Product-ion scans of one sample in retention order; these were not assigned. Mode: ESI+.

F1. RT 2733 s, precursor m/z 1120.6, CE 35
664.4: 8%
765.4: 11%
775.5: 10%
793.3: 8%
860.3: 11%
878.4: 26%
892.4: 9%
893.4: 8%
906.6: 10%
973.6: 10%
982.6: 8%
989.5: 10%
990.3: 8%
991.6: 27%
1005.5: 8%
1006.7: 19%
1007.5: 70%
1021.5: 21%
1074.3: 8%
1075.6: 20%
1084.8: 10%
1085.8: 17%
1092.1: 14%
1092.7: 39%
1102.0: 29%
1102.7: 99%
1103.6: 100%
1107.6: 8%

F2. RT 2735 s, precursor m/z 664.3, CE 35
252.1: 5%
347.3: 7%
365.4: 7%
437.3: 6%
438.4: 5%
478.2: 8%
533.2: 5%
534.3: 6%
535.4: 5%
550.6: 7%
551.3: 21%
602.7: 4%
619.3: 24%
628.2: 5%
629.2: 20%
635.8: 5%
636.5: 33%
645.8: 24%
646.5: 66%
647.4: 100%

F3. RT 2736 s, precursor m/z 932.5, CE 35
359.3: 5%
408.1: 6%
489.3: 6%
503.2: 6%
521.3: 9%
539.3: 5%
590.3: 6%
698.5: 8%
723.5: 7%
740.6: 7%
741.4: 19%
758.5: 24%
827.5: 8%
845.6: 6%
870.5: 7%
884.5: 18%
885.6: 6%
888.5: 37%
896.5: 13%
897.5: 15%
898.5: 8%
902.5: 63%
914.0: 22%
914.6: 100%
915.6: 55%
916.8: 7%
918.4: 10%
919.4: 6%

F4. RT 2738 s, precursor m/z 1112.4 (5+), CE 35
836.9: 28%
932.6: 30%
951.4: 32%
952.6: 23%
953.4: 25%
959.0: 69%
1045.7: 33%
1053.0: 40%
1053.6: 45%
1143.1: 23%
1167.4: 22%
1171.0: 37%
1171.8: 37%
1196.2: 47%
1197.0: 22%
1201.8: 41%
1202.8: 21%
1224.6: 42%
1225.2: 100%
1251.1: 23%
1253.0: 39%
1253.8: 27%
1282.1: 50%
1296.8: 21%
1343.8: 36%
1344.6: 20%
1437.6: 47%
1438.3: 31%

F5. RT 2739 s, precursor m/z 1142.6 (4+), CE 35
758.4: 19%
836.8: 24%
845.5: 22%
932.6: 44%
951.1: 21%
951.9: 31%
953.4: 31%
959.0: 44%
1045.7: 35%
1110.8: 25%
1116.2: 21%
1129.8: 21%
1175.5: 22%
1201.5: 44%
1202.5: 26%
1207.1: 20%
1213.4: 24%
1251.1: 31%
1258.8: 20%
1265.1: 23%
1288.9: 38%
1325.7: 28%
1332.4: 25%
1337.8: 33%
1380.7: 20%
1428.8: 48%
1437.6: 100%
1438.5: 51%

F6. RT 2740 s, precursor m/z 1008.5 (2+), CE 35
601.7: 14%
714.8: 14%
758.5: 28%
759.5: 8%
779.9: 11%
780.6: 9%
836.6: 60%
837.3: 36%
845.5: 23%
894.3: 9%
932.5: 63%
933.6: 17%
943.0: 12%
951.3: 100%
952.2: 15%
971.6: 49%
972.6: 18%
991.6: 27%
1045.6: 61%
1046.6: 19%
1084.5: 25%
1085.6: 12%
1171.5: 15%
1201.8: 46%
1202.8: 25%
1240.7: 10%
1314.8: 21%
1315.9: 8%

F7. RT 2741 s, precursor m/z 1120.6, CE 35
551.3: 9%
664.5: 10%
765.5: 8%
775.3: 8%
779.5: 9%
793.4: 7%
860.6: 13%
878.5: 26%
892.6: 10%
893.5: 9%
934.7: 6%
973.5: 12%
989.6: 18%
990.6: 10%
991.6: 14%
1005.5: 9%
1006.8: 25%
1007.6: 68%
1021.7: 18%
1074.6: 9%
1075.6: 17%
1084.6: 8%
1085.6: 13%
1092.5: 50%
1102.1: 18%
1102.7: 100%
1103.6: 80%
1104.8: 6%

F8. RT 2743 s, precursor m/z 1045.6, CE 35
391.2: 6%
434.5: 5%
480.4: 4%
489.4: 4%
521.2: 8%
584.2: 6%
616.4: 5%
634.4: 5%
698.6: 5%
741.3: 8%
758.5: 21%
810.5: 5%
827.6: 6%
845.4: 9%
871.5: 4%
932.5: 4%
985.3: 4%
997.5: 9%
998.5: 4%
1001.2: 9%
1001.8: 19%
1009.6: 7%
1010.7: 11%
1015.6: 33%
1016.3: 5%
1027.5: 100%
1028.7: 46%

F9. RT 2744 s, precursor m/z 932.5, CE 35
359.3: 5%
391.1: 5%
489.3: 5%
503.3: 5%
521.3: 9%
539.3: 5%
698.5: 8%
723.4: 6%
741.4: 20%
758.4: 22%
827.5: 5%
870.6: 8%
879.4: 5%
884.6: 14%
885.7: 6%
888.5: 29%
895.9: 6%
896.7: 12%
897.6: 11%
898.5: 5%
901.9: 4%
902.6: 41%
912.9: 4%
913.9: 15%
914.6: 100%
915.5: 43%
916.8: 5%
918.5: 7%

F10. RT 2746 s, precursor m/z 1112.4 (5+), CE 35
836.9: 20%
932.6: 24%
951.4: 24%
953.3: 20%
959.0: 43%
1045.7: 24%
1046.7: 16%
1053.0: 34%
1053.7: 18%
1167.3: 16%
1171.7: 32%
1196.4: 32%
1197.2: 15%
1201.9: 23%
1202.8: 17%
1220.5: 16%
1225.2: 100%
1249.1: 15%
1251.3: 20%
1253.4: 50%
1281.4: 18%
1282.2: 36%
1332.2: 18%
1335.2: 16%
1338.1: 15%
1344.0: 31%
1437.6: 43%
1438.6: 26%

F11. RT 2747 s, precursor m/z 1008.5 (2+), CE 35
601.6: 14%
657.7: 10%
714.6: 9%
758.5: 27%
780.0: 9%
827.7: 9%
836.8: 100%
845.5: 30%
894.4: 10%
932.6: 59%
933.6: 22%
942.4: 13%
943.3: 10%
951.0: 68%
951.8: 50%
971.5: 51%
972.6: 14%
991.4: 25%
992.2: 10%
1045.6: 60%
1046.6: 19%
1084.6: 30%
1171.6: 15%
1201.7: 56%
1202.7: 23%
1240.7: 12%
1314.7: 19%
1427.8: 11%

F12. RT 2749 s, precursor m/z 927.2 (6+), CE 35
758.5: 40%
762.3: 30%
780.3: 40%
845.5: 23%
854.2: 34%
858.7: 57%
882.3: 47%
900.0: 30%
900.8: 25%
904.0: 100%
910.4: 22%
911.4: 29%
957.5: 26%
968.3: 48%
972.8: 36%
990.8: 24%
1001.1: 29%
1008.6: 22%
1110.7: 33%
1129.6: 45%
1138.3: 46%
1144.4: 36%
1158.0: 43%
1179.5: 32%
1182.1: 28%
1196.6: 23%
1200.9: 22%
1201.5: 68%

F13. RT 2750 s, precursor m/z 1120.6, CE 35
664.6: 9%
765.5: 12%
775.3: 7%
793.5: 9%
821.3: 8%
860.4: 13%
878.5: 24%
890.5: 10%
893.6: 8%
906.5: 9%
973.5: 11%
989.6: 19%
990.6: 10%
991.6: 16%
1005.6: 8%
1006.9: 22%
1007.7: 57%
1021.5: 16%
1074.8: 10%
1075.6: 14%
1084.6: 9%
1085.5: 16%
1091.8: 13%
1092.6: 55%
1102.0: 15%
1102.7: 100%
1103.6: 75%
1104.7: 9%

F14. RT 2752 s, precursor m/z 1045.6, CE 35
337.3: 4%
521.4: 5%
698.4: 4%
741.4: 8%
758.7: 13%
827.4: 5%
828.5: 5%
845.4: 8%
983.5: 4%
997.6: 6%
1001.6: 26%
1009.4: 10%
1010.6: 8%
1015.6: 24%
1027.6: 100%
1028.6: 34%

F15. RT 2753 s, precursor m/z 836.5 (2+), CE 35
358.1: 8%
601.6: 32%
627.5: 57%
628.6: 12%
639.5: 9%
658.1: 24%
714.7: 34%
722.5: 8%
740.6: 53%
741.6: 18%
758.4: 40%
759.5: 10%
809.7: 9%
814.6: 9%
817.7: 15%
818.8: 27%
821.8: 9%
827.8: 28%
878.6: 9%
896.7: 17%
914.5: 15%
932.6: 89%
933.6: 24%
1045.6: 100%
1046.7: 28%
1201.7: 37%
1202.8: 18%
1314.6: 9%

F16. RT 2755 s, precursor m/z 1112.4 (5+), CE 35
758.5: 19%
836.9: 24%
932.6: 29%
951.5: 31%
953.6: 28%
958.8: 45%
959.6: 25%
1045.6: 32%
1053.3: 62%
1171.5: 40%
1195.8: 20%
1196.5: 52%
1201.9: 36%
1220.6: 31%
1224.5: 49%
1225.4: 100%
1251.5: 23%
1253.6: 54%
1258.7: 28%
1281.6: 35%
1282.4: 36%
1332.8: 22%
1338.1: 22%
1343.3: 22%
1344.1: 35%
1429.3: 19%
1437.3: 19%
1438.1: 48%

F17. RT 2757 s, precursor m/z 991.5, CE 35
551.3: 11%
649.4: 9%
664.3: 12%
692.5: 10%
763.4: 9%
765.5: 9%
777.6: 8%
779.5: 7%
805.5: 12%
860.5: 15%
861.4: 9%
862.6: 11%
874.5: 8%
875.8: 7%
876.7: 12%
877.7: 30%
878.5: 79%
892.6: 15%
945.6: 7%
946.6: 25%
947.8: 7%
955.5: 7%
956.5: 17%
963.0: 21%
963.6: 55%
972.6: 34%
973.5: 98%
974.5: 100%

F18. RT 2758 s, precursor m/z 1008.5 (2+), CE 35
601.4: 8%
758.5: 28%
780.2: 19%
827.8: 13%
836.8: 100%
845.5: 24%
894.3: 10%
932.6: 60%
933.6: 17%
942.4: 17%
951.1: 66%
951.8: 43%
971.6: 44%
972.6: 12%
990.6: 11%
991.4: 24%
992.3: 12%
1045.6: 62%
1046.6: 16%
1084.6: 29%
1085.7: 9%
1171.8: 9%
1201.8: 58%
1202.8: 17%
1240.6: 10%
1314.8: 24%
1315.9: 9%
1427.9: 11%

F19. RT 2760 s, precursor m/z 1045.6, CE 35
521.5: 5%
652.4: 4%
698.5: 5%
741.5: 8%
758.4: 13%
827.4: 6%
828.4: 5%
845.6: 6%
931.7: 4%
997.6: 6%
1001.7: 23%
1009.6: 6%
1010.6: 10%
1015.6: 28%
1016.7: 5%
1027.5: 100%
1028.6: 36%
1029.9: 4%

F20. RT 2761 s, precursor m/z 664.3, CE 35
252.2: 5%
347.2: 7%
365.2: 6%
437.3: 5%
478.3: 6%
533.4: 5%
534.4: 5%
535.3: 5%
550.2: 5%
551.3: 23%
618.7: 5%
619.4: 13%
620.4: 4%
628.5: 6%
629.4: 13%
636.4: 36%
646.3: 70%
647.3: 100%

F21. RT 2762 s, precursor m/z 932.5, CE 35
359.3: 6%
521.1: 10%
539.1: 9%
590.5: 6%
698.5: 6%
723.3: 7%
741.5: 23%
758.5: 24%
827.5: 9%
845.5: 7%
853.7: 7%
858.5: 6%
872.5: 8%
879.4: 7%
882.2: 6%
884.6: 14%
885.5: 6%
888.5: 35%
896.5: 18%
897.5: 15%
898.5: 7%
901.9: 9%
902.6: 47%
903.7: 15%
914.0: 50%
914.7: 100%
915.6: 62%
918.4: 12%

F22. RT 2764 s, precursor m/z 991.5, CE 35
551.4: 11%
664.4: 12%
692.4: 9%
761.4: 7%
763.4: 12%
764.4: 12%
765.4: 9%
777.6: 8%
779.4: 9%
805.5: 13%
850.5: 7%
860.5: 20%
861.6: 9%
862.6: 12%
876.5: 11%
877.7: 22%
878.6: 83%
892.6: 17%
945.4: 7%
946.5: 27%
947.6: 7%
955.6: 9%
956.6: 15%
962.6: 11%
963.5: 73%
972.6: 27%
973.5: 96%
974.5: 100%

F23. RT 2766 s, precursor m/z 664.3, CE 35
252.2: 5%
324.1: 4%
347.1: 4%
365.2: 5%
437.2: 6%
438.3: 4%
478.3: 5%
533.2: 5%
535.4: 4%
550.5: 5%
551.4: 20%
618.4: 4%
619.3: 17%
629.3: 25%
636.4: 38%
645.8: 20%
646.4: 51%
647.3: 100%

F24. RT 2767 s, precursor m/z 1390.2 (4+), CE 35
932.5: 44%
951.3: 57%
1045.6: 59%
1202.0: 62%
1202.9: 32%
1316.1: 56%
1334.2: 33%
1343.5: 88%
1437.5: 66%
1438.2: 68%
1480.6: 97%
1481.3: 43%
1505.7: 38%
1517.7: 33%
1523.3: 32%
1523.9: 48%
1543.5: 37%
1557.2: 40%
1561.0: 57%
1561.8: 75%
1588.8: 42%
1594.0: 33%
1594.9: 97%
1613.2: 37%
1626.9: 44%
1632.9: 100%
1670.3: 34%
1671.0: 39%

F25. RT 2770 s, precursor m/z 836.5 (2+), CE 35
599.5: 11%
601.7: 33%
627.5: 60%
628.5: 18%
657.9: 11%
658.6: 23%
714.5: 31%
715.2: 20%
740.6: 58%
741.6: 24%
758.5: 45%
759.6: 14%
780.3: 15%
809.5: 10%
814.4: 10%
818.2: 16%
819.0: 34%
819.9: 13%
821.9: 10%
827.7: 41%
878.5: 10%
914.6: 18%
932.5: 100%
933.6: 39%
1045.6: 96%
1046.6: 37%
1201.7: 45%
1202.8: 18%

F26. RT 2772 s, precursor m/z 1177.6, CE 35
551.3: 10%
664.2: 9%
761.4: 7%
779.4: 7%
860.3: 23%
878.5: 35%
935.6: 10%
965.5: 7%
973.5: 9%
991.8: 11%
1046.5: 10%
1048.7: 10%
1062.9: 8%
1064.0: 13%
1064.6: 41%
1074.3: 6%
1078.6: 16%
1102.6: 22%
1132.7: 22%
1133.4: 8%
1142.6: 14%
1148.5: 7%
1149.6: 46%
1150.5: 7%
1153.3: 9%
1156.2: 6%
1159.6: 100%
1160.7: 60%

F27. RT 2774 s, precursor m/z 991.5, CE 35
480.4: 8%
551.3: 9%
649.4: 8%
664.5: 11%
692.4: 6%
761.3: 9%
763.5: 11%
764.5: 10%
777.5: 11%
779.5: 8%
805.5: 15%
859.5: 7%
860.4: 20%
861.4: 9%
862.6: 8%
876.5: 13%
877.7: 20%
878.5: 87%
892.5: 19%
945.4: 11%
946.5: 26%
956.1: 9%
956.7: 15%
962.8: 15%
963.6: 67%
972.8: 34%
973.5: 95%
974.5: 100%

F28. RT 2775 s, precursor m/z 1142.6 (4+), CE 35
758.4: 14%
836.8: 26%
845.5: 15%
848.3: 19%
932.6: 43%
951.2: 22%
959.0: 41%
1004.6: 14%
1045.6: 42%
1110.8: 20%
1126.8: 29%
1127.5: 18%
1129.8: 24%
1170.1: 19%
1201.7: 47%
1202.8: 15%
1213.1: 39%
1258.8: 16%
1259.6: 14%
1265.0: 20%
1289.2: 18%
1332.6: 23%
1338.0: 15%
1429.1: 25%
1429.9: 16%
1437.6: 100%
1438.5: 50%
1539.8: 15%

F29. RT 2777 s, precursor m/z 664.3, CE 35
252.2: 6%
347.2: 6%
365.3: 8%
437.3: 5%
438.1: 4%
478.4: 7%
516.3: 4%
517.3: 5%
533.4: 4%
535.3: 4%
550.4: 7%
551.3: 22%
619.3: 20%
628.4: 4%
629.4: 15%
636.4: 44%
645.6: 13%
646.4: 67%
647.4: 100%

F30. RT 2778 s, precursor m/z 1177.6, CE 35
664.4: 8%
761.4: 10%
765.5: 10%
779.5: 10%
850.5: 11%
860.5: 22%
861.5: 8%
878.4: 51%
950.5: 8%
963.5: 8%
973.4: 10%
991.4: 19%
1046.5: 16%
1048.6: 7%
1064.6: 52%
1078.7: 20%
1102.4: 20%
1132.7: 17%
1133.5: 8%
1141.5: 7%
1142.6: 12%
1149.7: 49%
1155.6: 9%
1156.7: 7%
1158.6: 20%
1159.6: 100%
1160.6: 78%
1161.6: 11%

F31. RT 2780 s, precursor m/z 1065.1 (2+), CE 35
758.5: 30%
780.1: 14%
836.6: 73%
837.3: 39%
845.4: 33%
932.5: 80%
933.6: 25%
942.1: 17%
943.0: 23%
950.8: 19%
951.5: 100%
1032.7: 15%
1033.6: 13%
1045.6: 84%
1046.8: 68%
1047.9: 32%
1048.7: 13%
1050.2: 19%
1084.7: 27%
1197.8: 33%
1198.8: 18%
1201.8: 68%
1202.9: 27%
1284.7: 19%
1314.9: 28%
1315.9: 13%
1353.8: 14%
1427.9: 14%

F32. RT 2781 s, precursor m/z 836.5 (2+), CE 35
358.1: 10%
601.7: 34%
627.4: 66%
628.5: 24%
657.9: 12%
658.6: 20%
714.5: 21%
715.2: 22%
740.5: 58%
741.5: 21%
758.5: 44%
759.6: 18%
780.3: 15%
809.6: 13%
818.5: 33%
819.4: 26%
827.7: 31%
828.4: 13%
896.6: 18%
914.5: 14%
915.5: 9%
932.6: 100%
933.5: 42%
1045.6: 99%
1046.6: 54%
1047.7: 11%
1201.7: 46%
1202.9: 29%

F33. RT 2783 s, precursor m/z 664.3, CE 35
252.2: 6%
347.3: 6%
365.2: 7%
437.3: 4%
476.3: 5%
478.2: 5%
534.2: 5%
535.4: 5%
550.6: 5%
551.4: 20%
618.8: 4%
619.4: 20%
628.2: 6%
629.4: 19%
636.3: 38%
645.7: 22%
646.4: 74%
647.3: 100%

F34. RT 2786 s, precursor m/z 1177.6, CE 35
664.5: 8%
779.2: 10%
836.4: 7%
850.5: 9%
860.5: 14%
861.6: 7%
878.5: 34%
917.4: 9%
949.3: 8%
973.5: 8%
991.6: 15%
1029.5: 7%
1030.8: 6%
1046.6: 13%
1047.5: 6%
1048.4: 10%
1060.7: 7%
1064.6: 43%
1078.6: 20%
1102.6: 25%
1132.7: 15%
1141.4: 10%
1142.4: 16%
1148.8: 7%
1149.6: 35%
1159.0: 16%
1159.8: 100%
1160.7: 54%

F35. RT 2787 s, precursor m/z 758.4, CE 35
252.2: 5%
270.0: 7%
365.2: 8%
434.3: 7%
462.2: 5%
479.3: 7%
480.3: 17%
489.4: 6%
497.3: 10%
548.7: 6%
566.5: 10%
567.4: 9%
573.5: 6%
584.3: 6%
590.4: 6%
663.4: 5%
680.4: 8%
681.3: 6%
696.5: 6%
698.5: 24%
714.5: 39%
722.6: 12%
723.6: 13%
724.6: 7%
728.6: 6%
739.7: 10%
740.5: 100%
741.4: 84%

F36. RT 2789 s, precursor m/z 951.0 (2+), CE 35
343.3: 6%
587.3: 8%
601.4: 10%
658.0: 11%
714.5: 8%
758.4: 30%
780.1: 17%
827.6: 13%
828.5: 12%
836.6: 100%
837.3: 25%
845.5: 21%
856.5: 52%
857.5: 13%
932.6: 72%
933.6: 33%
934.4: 10%
942.0: 10%
969.7: 11%
1045.6: 72%
1046.6: 13%
1056.6: 10%
1107.7: 8%
1125.6: 10%
1201.7: 58%
1202.7: 8%
1314.8: 15%
1315.7: 7%

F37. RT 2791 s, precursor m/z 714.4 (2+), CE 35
383.2: 39%
384.4: 6%
468.3: 11%
496.4: 20%
565.5: 7%
583.6: 11%
601.4: 90%
602.2: 44%
652.4: 11%
658.2: 28%
670.4: 18%
686.4: 6%
692.4: 9%
696.4: 25%
697.2: 69%
699.7: 11%
705.7: 50%
758.5: 35%
759.5: 9%
838.5: 7%
845.5: 32%
846.6: 11%
932.6: 100%
933.6: 35%
1045.6: 62%
1046.7: 25%
1052.8: 7%
1201.7: 9%

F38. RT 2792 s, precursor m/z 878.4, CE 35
438.3: 4%
480.2: 6%
551.3: 13%
579.3: 7%
650.4: 8%
651.3: 6%
664.5: 11%
666.4: 7%
692.5: 8%
744.4: 5%
746.7: 5%
747.5: 5%
748.4: 7%
749.4: 6%
761.4: 15%
762.4: 5%
763.4: 9%
765.3: 65%
779.4: 14%
832.4: 7%
833.4: 19%
834.6: 5%
842.8: 6%
843.5: 16%
850.4: 72%
859.7: 17%
860.5: 83%
861.4: 100%

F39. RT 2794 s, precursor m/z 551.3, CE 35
249.2: 4%
252.2: 23%
324.1: 5%
347.1: 10%
363.2: 8%
365.2: 5%
381.3: 5%
437.3: 10%
438.2: 12%
506.3: 15%
515.2: 5%
516.3: 15%
523.2: 33%
532.6: 11%
533.5: 51%
534.4: 100%

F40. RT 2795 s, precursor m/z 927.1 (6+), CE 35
758.4: 46%
762.2: 17%
780.2: 42%
845.6: 16%
854.1: 18%
858.4: 25%
882.2: 40%
900.1: 34%
904.0: 69%
908.7: 25%
911.3: 17%
957.5: 36%
968.4: 35%
990.8: 18%
996.4: 20%
1008.5: 22%
1033.8: 18%
1110.6: 27%
1129.5: 39%
1130.2: 19%
1138.2: 28%
1144.3: 40%
1157.6: 47%
1179.4: 25%
1181.9: 19%
1197.0: 24%
1201.2: 100%
1296.7: 26%

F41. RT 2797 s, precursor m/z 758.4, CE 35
252.2: 4%
359.1: 6%
365.2: 8%
434.1: 6%
462.1: 6%
479.6: 5%
480.4: 16%
489.3: 6%
497.3: 6%
521.2: 5%
549.2: 7%
558.4: 5%
566.3: 9%
567.3: 9%
584.4: 10%
673.4: 5%
680.3: 9%
681.4: 4%
696.5: 10%
698.5: 16%
714.4: 31%
722.4: 12%
723.4: 15%
724.5: 6%
728.5: 7%
739.2: 7%
740.5: 100%
741.5: 78%

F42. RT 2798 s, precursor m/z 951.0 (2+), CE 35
343.1: 9%
601.4: 11%
658.0: 10%
714.5: 13%
758.5: 33%
780.3: 16%
827.9: 17%
828.7: 10%
836.5: 100%
837.2: 52%
839.6: 9%
845.5: 25%
846.5: 10%
856.4: 55%
857.5: 16%
932.6: 85%
933.7: 38%
934.8: 8%
942.7: 8%
969.7: 17%
1045.5: 87%
1046.8: 21%
1056.6: 16%
1125.6: 13%
1201.7: 52%
1202.7: 14%
1314.8: 19%
1427.9: 9%

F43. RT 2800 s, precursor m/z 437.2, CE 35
156.0: 11%
206.1: 5%
221.2: 15%
249.1: 68%
251.2: 11%
263.1: 5%
264.1: 6%
267.1: 57%
290.1: 7%
306.2: 5%
324.1: 24%
352.1: 13%
391.3: 9%
392.3: 7%
401.1: 5%
409.2: 100%
418.5: 12%
419.2: 82%
420.2: 5%

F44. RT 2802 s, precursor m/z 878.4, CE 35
480.2: 7%
551.3: 12%
579.3: 7%
647.4: 5%
650.4: 7%
651.4: 6%
664.4: 11%
666.5: 6%
692.5: 8%
741.4: 5%
747.4: 5%
748.4: 5%
749.4: 7%
761.4: 13%
762.4: 6%
763.5: 8%
764.6: 9%
765.4: 55%
779.4: 15%
832.8: 7%
833.5: 18%
842.7: 7%
843.5: 18%
849.7: 7%
850.5: 59%
859.8: 19%
860.6: 81%
861.5: 100%

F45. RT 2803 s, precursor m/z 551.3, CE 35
252.2: 24%
324.3: 4%
347.2: 11%
363.2: 7%
381.2: 4%
409.2: 5%
437.2: 11%
438.2: 13%
505.3: 4%
506.3: 13%
515.4: 6%
516.3: 13%
523.3: 32%
532.7: 10%
533.3: 42%
534.3: 100%

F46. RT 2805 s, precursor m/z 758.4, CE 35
252.1: 9%
359.3: 9%
365.3: 8%
434.0: 7%
462.2: 6%
480.2: 13%
489.4: 6%
497.4: 10%
566.4: 13%
567.4: 6%
573.3: 6%
584.4: 8%
602.4: 8%
643.9: 6%
663.4: 7%
673.5: 6%
680.4: 10%
696.5: 7%
697.7: 11%
698.5: 20%
706.4: 6%
714.5: 35%
722.5: 15%
723.5: 16%
724.5: 7%
739.7: 10%
740.5: 100%
741.4: 96%

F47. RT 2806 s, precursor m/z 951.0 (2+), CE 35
343.2: 5%
601.6: 13%
627.3: 5%
714.6: 6%
740.6: 5%
758.5: 24%
780.2: 12%
827.5: 8%
828.4: 9%
836.8: 100%
837.7: 5%
845.5: 21%
856.5: 45%
857.6: 10%
932.6: 63%
933.7: 21%
934.4: 11%
942.0: 5%
969.5: 6%
1045.6: 60%
1046.7: 16%
1056.6: 10%
1107.6: 6%
1125.6: 8%
1201.7: 45%
1202.7: 15%
1314.7: 18%
1315.9: 6%

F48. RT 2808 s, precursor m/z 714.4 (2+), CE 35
383.3: 43%
468.6: 12%
496.5: 19%
565.4: 10%
583.5: 11%
592.6: 7%
601.4: 76%
602.0: 37%
627.4: 7%
652.6: 14%
658.1: 26%
669.9: 10%
670.7: 14%
692.6: 12%
695.6: 23%
696.8: 79%
697.6: 16%
699.8: 7%
705.8: 44%
758.5: 44%
845.5: 33%
846.5: 7%
932.6: 100%
933.6: 25%
1045.6: 62%
1046.6: 17%
1052.7: 10%
1201.7: 12%

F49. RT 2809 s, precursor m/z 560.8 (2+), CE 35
439.8: 7%
467.0: 7%
482.4: 15%
487.5: 11%
495.5: 7%
496.3: 13%
502.2: 11%
504.3: 31%
511.3: 17%
517.0: 7%
524.2: 8%
525.1: 10%
538.1: 29%
539.6: 7%
540.9: 7%
541.9: 32%
543.0: 80%
544.3: 7%
546.8: 100%
551.7: 31%
552.5: 8%
664.4: 11%
666.5: 10%
779.6: 13%
878.5: 35%
890.3: 8%
908.5: 15%
1007.5: 32%

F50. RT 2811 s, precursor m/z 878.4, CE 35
480.2: 6%
551.4: 11%
579.3: 7%
647.4: 5%
650.5: 7%
651.4: 7%
664.4: 13%
666.3: 8%
692.4: 11%
741.4: 7%
746.6: 4%
747.5: 7%
748.4: 5%
749.5: 7%
761.5: 14%
762.5: 7%
763.5: 9%
765.3: 68%
779.4: 15%
832.6: 6%
833.4: 19%
842.6: 8%
843.5: 17%
849.8: 9%
850.5: 67%
859.9: 21%
860.6: 100%
861.5: 93%

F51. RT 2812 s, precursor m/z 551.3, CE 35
249.1: 5%
252.1: 21%
324.1: 4%
347.1: 11%
363.2: 7%
365.3: 4%
381.2: 5%
437.2: 11%
438.3: 14%
506.3: 15%
515.2: 6%
516.3: 14%
523.2: 28%
532.6: 9%
533.3: 52%
534.2: 100%

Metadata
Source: Homo sapiens
Instrument: Thermo LTQ XL
Preparation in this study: Sweat pooled, frozen, lyophilized; SDS-PAGE in 2 gels (175 ug peptides or 2 ug protein), slices excised, in-gel digested, reversed-phase nanoLC-MS/MS (Easy-Spray PepMap) on LTQ XL.
Study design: In-gel proteomic characterization of pooled exercise-induced sweat to deepen coverage of the sweat protein content. Pooled sweat was separated on two SDS-PAGE gels with different loading (peptide-based vs protein-based), and gel slices were analysed.
Fraction: gel slice 9
Material: sweat
Treatment: exercise on treadmill
Method: gel loaded with 175ug_Peptide
Dataset: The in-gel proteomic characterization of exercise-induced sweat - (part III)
